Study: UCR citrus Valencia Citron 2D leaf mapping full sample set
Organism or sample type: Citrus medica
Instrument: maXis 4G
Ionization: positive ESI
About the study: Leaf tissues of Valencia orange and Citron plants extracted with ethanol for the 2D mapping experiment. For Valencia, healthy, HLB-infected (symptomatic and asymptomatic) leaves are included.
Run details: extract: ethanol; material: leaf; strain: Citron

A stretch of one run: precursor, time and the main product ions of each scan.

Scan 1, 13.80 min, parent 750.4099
{"moz": [219.0949,331.1493,333.0632,387.2070,473.1446,693.3474,694.3518,695.3483,709.3809,710.3809,711.3799,712.3790,713.3866], "rel_int": [3,3,3,2,2,9,3,7,100,42,39,15,3]}

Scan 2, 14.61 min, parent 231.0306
{"moz": [79.9595,121.9706,140.9930,148.9777,149.9786,150.9746,158.9706,160.9713,161.0092,171.9914,172.9991,173.9900,174.9668,189.0169,190.0196,190.1457,191.0102,201.0302,202.0034,207.0146,210.0397,231.0307], "rel_int": [5,6,3,90,4,34,11,11,4,100,12,5,4,6,5,6,6,6,4,3,3,4]}

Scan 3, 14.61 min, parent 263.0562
{"moz": [121.9630,123.9588,131.9609,144.9820,145.9830,146.9791,162.9964,177.0019,178.9996,181.0022,182.0035,182.9994,190.9850,191.0049,192.9933,196.0158,204.0199,205.0195,206.0214,222.0226,235.9287,263.0531], "rel_int": [18,6,6,46,10,21,8,5,5,100,7,24,5,6,5,5,46,15,13,5,6,16]}

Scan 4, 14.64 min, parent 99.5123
{"moz": [79.9974,88.0049,89.0006,93.9994,97.0104,97.0777,97.9841,98.0079], "rel_int": [4,53,25,4,100,2,6,40]}

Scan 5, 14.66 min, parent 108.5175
{"moz": [79.0011,80.9271,82.9283,88.0029,89.0091,89.9457,89.9609,91.9613,93.0097,97.0102,98.0142,98.9427,100.0142,101.0155,106.0146], "rel_int": [9,7,4,6,7,4,7,8,10,30,100,7,11,11,7]}

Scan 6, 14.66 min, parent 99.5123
{"moz": [78.9980,79.9957,88.0042,89.0014,90.0041,92.9463,97.0097,97.1237,98.0060], "rel_int": [3,4,38,6,2,3,100,5,29]}

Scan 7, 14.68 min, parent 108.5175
{"moz": [78.9990,80.9303,87.0045,88.0020,89.0017,90.9308,96.0097,97.0103,98.0142,98.9487,99.9354,99.9505,100.0115,106.0161], "rel_int": [11,8,22,19,8,8,32,9,100,12,9,8,4,13]}

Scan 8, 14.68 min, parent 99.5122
{"moz": [74.9374,78.9975,83.9989,88.0038,88.0527,89.0017,93.0006,97.0091,98.0082], "rel_int": [3,6,3,38,2,10,5,100,24]}

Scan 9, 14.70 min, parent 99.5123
{"moz": [76.9318,78.9996,79.9966,87.0042,88.0047,89.0017,89.9485,92.9503,96.0118,97.0097,98.0073], "rel_int": [6,7,6,38,71,3,3,6,36,100,46]}

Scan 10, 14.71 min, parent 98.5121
{"moz": [77.9989,79.0009,82.9967,85.0233,86.9777,87.0035,88.0044,91.9479,96.0092,97.0099], "rel_int": [7,5,2,2,3,100,9,2,64,21]}

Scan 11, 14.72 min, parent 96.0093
{"moz": [87.0087,92.0012,92.0194,92.9521,92.9987,93.0486,93.0689], "rel_int": [8,6,7,6,100,5,9]}

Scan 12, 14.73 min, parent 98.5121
{"moz": [77.9988,82.9988,87.0048,88.0006,88.0233,90.0111,90.9422,95.0130,96.0095,97.0097], "rel_int": [11,4,100,5,2,2,4,4,73,12]}

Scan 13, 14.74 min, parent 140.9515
{"moz": [90.9467,98.9748,99.9825,101.9464,102.9472,104.9507,113.9620,114.0463,115.9837,116.9858,117.9324,118.9059,118.9393,119.9409,125.9630,126.9606,128.9249,130.9673,131.9721,132.9561,135.9868,140.9516], "rel_int": [10,29,4,4,6,3,5,3,3,29,4,6,3,3,5,3,4,7,8,5,6,100]}

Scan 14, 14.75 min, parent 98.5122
{"moz": [77.9983,82.9965,87.0042,88.0029,90.9484,95.0112,96.0098,97.0096], "rel_int": [13,2,100,7,2,5,89,16]}

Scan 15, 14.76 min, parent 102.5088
{"moz": [79.0208,80.0325,84.9380,88.0238,89.0235,90.9982,95.0221,97.0273,100.0321,101.0066], "rel_int": [22,5,5,100,13,16,9,31,15,7]}

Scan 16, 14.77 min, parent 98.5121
{"moz": [77.9980,78.9995,86.0051,87.0047,88.0213,91.0142,96.0093,97.0107], "rel_int": [4,3,6,100,2,2,96,16]}

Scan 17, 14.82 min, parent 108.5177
{"moz": [78.0007,82.9961,86.0078,87.0041,88.0237,90.9465,94.0116,95.0135,96.0100,97.0287,97.9504,97.9941,98.0146,106.0306], "rel_int": [6,4,12,100,3,3,4,17,55,28,4,3,8,12]}

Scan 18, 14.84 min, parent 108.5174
{"moz": [77.9986,82.9956,85.0068,86.0060,87.0046,88.0235,90.9470,96.0089,97.0281,98.0176,98.0379,99.9501,104.0181,105.0148,106.0343], "rel_int": [22,10,6,7,100,5,8,64,19,7,5,4,6,11,20]}

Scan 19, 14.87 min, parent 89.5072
{"moz": [77.9990,86.0046,87.0041,88.0055], "rel_int": [9,3,100,3]}

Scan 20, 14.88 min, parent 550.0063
{"moz": [113.9633,115.9419,115.9613,131.9742,133.9634,247.9313,264.9510,282.8607,299.9274,303.9593,335.7820,435.8804,470.9906,473.7566,476.7555,486.2072,521.9712,526.9911,527.4853,527.9777,536.9988,545.9662], "rel_int": [5,6,15,10,9,8,7,7,9,7,9,7,27,6,7,6,7,100,19,6,14,8]}

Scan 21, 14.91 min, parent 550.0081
{"moz": [113.9652,115.9588,133.9688,151.9744,216.9546,229.9276,247.9332,286.8976,439.9896,453.7330,453.9376,470.9958,478.3173,519.0112,525.9891,526.9963,527.4982,527.9729,528.0154,536.9970,537.9930,545.0726], "rel_int": [9,31,29,12,8,17,11,7,8,8,10,7,8,14,14,100,27,8,10,11,10,7]}

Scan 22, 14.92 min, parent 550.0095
{"moz": [115.9589,133.9673,151.9369,153.9848,247.9309,250.9130,301.8125,306.8850,319.9495,321.9269,339.9360,431.7419,441.7638,470.9737,522.2365,525.9821,526.9946,527.4969,528.0070,531.0475,538.4816,545.9547], "rel_int": [35,14,7,8,12,9,7,7,12,8,9,7,7,8,7,8,100,17,17,8,10,12]}

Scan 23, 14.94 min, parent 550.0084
{"moz": [74.9305,115.9591,131.9756,133.9702,218.9042,232.9353,247.9284,265.9272,319.9297,342.9292,352.7859,426.8071,470.9709,472.9728,526.4998,526.9926,527.3536,527.4988,528.0003,536.9955,540.0270,545.9569], "rel_int": [10,40,11,56,10,15,19,10,13,16,10,12,13,10,11,100,13,14,11,31,10,10]}

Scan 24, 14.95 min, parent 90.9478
{"moz": [77.9979,83.9967,85.9862,87.0038,88.0045,89.0035,90.9489], "rel_int": [3,4,4,100,6,3,26]}

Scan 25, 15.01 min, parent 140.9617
{"moz": [74.9535,89.9409,90.9480,97.9710,98.9775,99.9255,100.9446,101.9425,102.9539,107.9412,108.9561,112.9545,113.9651,115.9579,119.9480,120.9586,121.9597,122.9709,128.9370,130.9681,136.9482,139.0993], "rel_int": [30,43,82,61,50,58,100,39,47,25,43,31,49,29,25,34,33,43,40,41,28,25]}
